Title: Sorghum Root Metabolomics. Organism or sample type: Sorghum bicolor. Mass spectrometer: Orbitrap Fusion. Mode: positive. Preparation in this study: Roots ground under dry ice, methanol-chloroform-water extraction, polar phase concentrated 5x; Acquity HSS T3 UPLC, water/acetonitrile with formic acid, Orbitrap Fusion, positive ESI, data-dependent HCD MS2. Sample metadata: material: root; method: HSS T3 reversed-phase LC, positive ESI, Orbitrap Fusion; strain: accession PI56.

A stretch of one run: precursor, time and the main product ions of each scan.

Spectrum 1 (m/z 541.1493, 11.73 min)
121.0279 = 22 | 255.0651 = 72 | 269.0478 = 3 | 269.0807 = 50 | 270.7892 = 2 | 281.0807 = 100 | 295.0604 = 8 | 295.0941 = 2 | 359.0877 = 2 | 383.0914 = 46 | 383.1439 = 3 | 384.0993 = 39 | 387.0857 = 3 | 401.1023 = 11 | 403.0802 = 5 | 405.0928 = 3 | 421.0909 = 6 | 523.1293 = 15

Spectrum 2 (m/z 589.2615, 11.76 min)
164.9149 = 5 | 205.0964 = 6 | 206.8745 = 5 | 378.2857 = 6 | 480.5309 = 6 | 589.2613 = 100

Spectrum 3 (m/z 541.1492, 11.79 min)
103.9023 = 4 | 115.1558 = 4 | 121.0278 = 12 | 217.1219 = 11 | 255.0647 = 49 | 269.0510 = 6 | 269.0803 = 54 | 281.0805 = 100 | 383.0909 = 51 | 384.0990 = 43 | 401.1026 = 12 | 405.0959 = 5 | 523.1330 = 15

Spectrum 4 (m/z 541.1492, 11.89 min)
111.0438 = 1 | 121.0281 = 91 | 255.0650 = 100 | 269.0806 = 6 | 281.0811 = 3 | 285.0757 = 2 | 295.0963 = 87 | 398.1137 = 1 | 415.1171 = 7 | 421.1277 = 4 | 523.1375 = 5

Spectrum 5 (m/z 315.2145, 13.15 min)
92.0945 = 2 | 202.9877 = 2 | 218.1899 = 100 | 244.2044 = 4 | 246.2214 = 11

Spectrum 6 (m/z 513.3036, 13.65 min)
173.4971 = 19 | 173.5195 = 22 | 257.5507 = 5 | 362.5857 = 5 | 513.3031 = 100

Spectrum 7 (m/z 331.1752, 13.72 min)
113.0591 = 100 | 125.3482 = 4 | 164.5427 = 4 | 173.4980 = 11 | 173.5159 = 21 | 288.4574 = 5

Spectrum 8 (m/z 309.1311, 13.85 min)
130.1729 = 5 | 133.1000 = 5 | 137.9891 = 5 | 179.1061 = 27 | 291.1964 = 7 | 309.1303 = 100

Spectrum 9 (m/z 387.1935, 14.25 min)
83.0487 = 8 | 101.0591 = 4 | 122.1022 = 2 | 143.9886 = 2 | 146.8780 = 2 | 175.0152 = 100 | 193.0259 = 3 | 227.0466 = 9 | 231.0780 = 18 | 275.0682 = 25 | 331.1311 = 44 | 342.9576 = 2

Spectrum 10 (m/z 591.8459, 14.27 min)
292.2018 = 2 | 293.1855 = 4 | 302.1859 = 9 | 358.2468 = 2 | 376.2592 = 88 | 377.2624 = 10 | 394.2713 = 2 | 403.2211 = 4 | 403.7220 = 8 | 404.2277 = 1 | 430.1779 = 2 | 432.1251 = 2 | 432.1791 = 100 | 433.1820 = 15 | 450.1898 = 13 | 451.1914 = 1

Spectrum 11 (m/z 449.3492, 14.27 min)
96.9009 = 3 | 250.2399 = 2 | 293.1863 = 5 | 302.1846 = 4 | 376.2587 = 100 | 437.3685 = 3

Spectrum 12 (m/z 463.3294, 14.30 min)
88.0751 = 13 | 98.0664 = 3 | 98.9833 = 6 | 102.0517 = 3 | 119.9135 = 3 | 302.1844 = 6 | 376.1422 = 4 | 376.2589 = 100

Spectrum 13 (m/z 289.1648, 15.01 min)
83.0849 = 21 | 107.0844 = 3 | 109.0353 = 3 | 171.0319 = 3 | 173.0956 = 6 | 201.0891 = 6 | 225.1869 = 3 | 228.1519 = 4 | 243.1741 = 100 | 271.1697 = 17

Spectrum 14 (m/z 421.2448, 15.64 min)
85.1011 = 4 | 149.0228 = 17 | 150.0259 = 13 | 207.1357 = 4 | 235.1172 = 4 | 253.1308 = 5 | 291.1938 = 100 | 375.2516 = 12 | 376.2584 = 22 | 386.1491 = 4

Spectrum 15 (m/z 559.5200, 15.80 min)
123.1160 = 29 | 420.3834 = 30 | 486.4301 = 100 | 512.3169 = 6 | 559.5172 = 31

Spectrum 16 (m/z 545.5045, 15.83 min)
123.1162 = 34 | 184.0728 = 6 | 231.2014 = 5 | 281.2312 = 4 | 301.1791 = 5 | 377.3382 = 4 | 406.3685 = 26 | 469.7754 = 5 | 472.4144 = 100 | 545.5051 = 27

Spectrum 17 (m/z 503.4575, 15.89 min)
98.0963 = 4 | 123.1163 = 29 | 299.0614 = 5 | 364.3206 = 26 | 392.9693 = 4 | 430.3675 = 100 | 503.4560 = 22

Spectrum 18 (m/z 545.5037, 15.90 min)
97.1003 = 5 | 106.9169 = 4 | 123.1162 = 41 | 175.1864 = 4 | 184.0728 = 5 | 214.9878 = 4 | 229.7916 = 4 | 406.3678 = 20 | 409.3524 = 4 | 472.4145 = 100 | 545.5034 = 29

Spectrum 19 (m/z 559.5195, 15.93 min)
123.1162 = 34 | 220.7957 = 5 | 420.3839 = 34 | 486.4306 = 100 | 559.5184 = 26

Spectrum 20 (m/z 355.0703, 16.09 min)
91.0568 = 48 | 200.7614 = 3 | 247.8424 = 3 | 261.0758 = 3 | 266.9980 = 5 | 268.9782 = 24 | 285.0093 = 100 | 303.0208 = 12 | 308.8998 = 5

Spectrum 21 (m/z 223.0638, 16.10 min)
114.1021 = 40 | 126.8564 = 50 | 143.8228 = 35 | 209.0115 = 100

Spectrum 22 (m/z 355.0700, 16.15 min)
91.0567 = 49 | 266.9987 = 7 | 268.9782 = 20 | 285.0094 = 100 | 285.0461 = 5 | 303.0189 = 10

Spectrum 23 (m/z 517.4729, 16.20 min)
84.0798 = 3 | 123.1162 = 84 | 154.0862 = 5 | 378.3350 = 10 | 402.1927 = 3 | 444.3834 = 100 | 507.2319 = 3 | 517.4725 = 57

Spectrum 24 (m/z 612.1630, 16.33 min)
223.0632 = 22 | 225.0424 = 23 | 227.0211 = 5 | 235.2740 = 4 | 281.0515 = 10 | 285.0095 = 13 | 299.0612 = 100 | 355.0695 = 33 | 454.5202 = 4

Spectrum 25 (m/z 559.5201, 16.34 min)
117.0005 = 4 | 123.1162 = 28 | 390.8699 = 4 | 420.3840 = 27 | 486.4305 = 100 | 559.5204 = 23

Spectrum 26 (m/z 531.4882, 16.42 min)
101.1410 = 4 | 123.1162 = 34 | 392.3519 = 32 | 454.3030 = 5 | 458.3990 = 100 | 531.4872 = 33

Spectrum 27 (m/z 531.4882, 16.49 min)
92.0895 = 5 | 123.1163 = 42 | 392.3524 = 31 | 458.3991 = 100 | 531.4886 = 31

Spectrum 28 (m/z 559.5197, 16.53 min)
123.1163 = 30 | 203.9347 = 5 | 274.3063 = 6 | 403.7708 = 7 | 420.3827 = 20 | 481.7742 = 8 | 486.4300 = 100 | 559.5209 = 28

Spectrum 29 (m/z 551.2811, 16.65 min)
84.8815 = 3 | 88.9074 = 4 | 120.9865 = 4 | 160.9817 = 17 | 202.9928 = 4 | 221.0039 = 5 | 221.0802 = 3 | 251.0503 = 5 | 301.2105 = 23 | 409.8692 = 4 | 491.2579 = 11 | 533.2701 = 24 | 551.2801 = 100

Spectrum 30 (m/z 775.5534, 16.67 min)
173.5062 = 50 | 197.6645 = 3 | 218.1248 = 4 | 286.5513 = 4 | 689.5193 = 10 | 775.5525 = 100
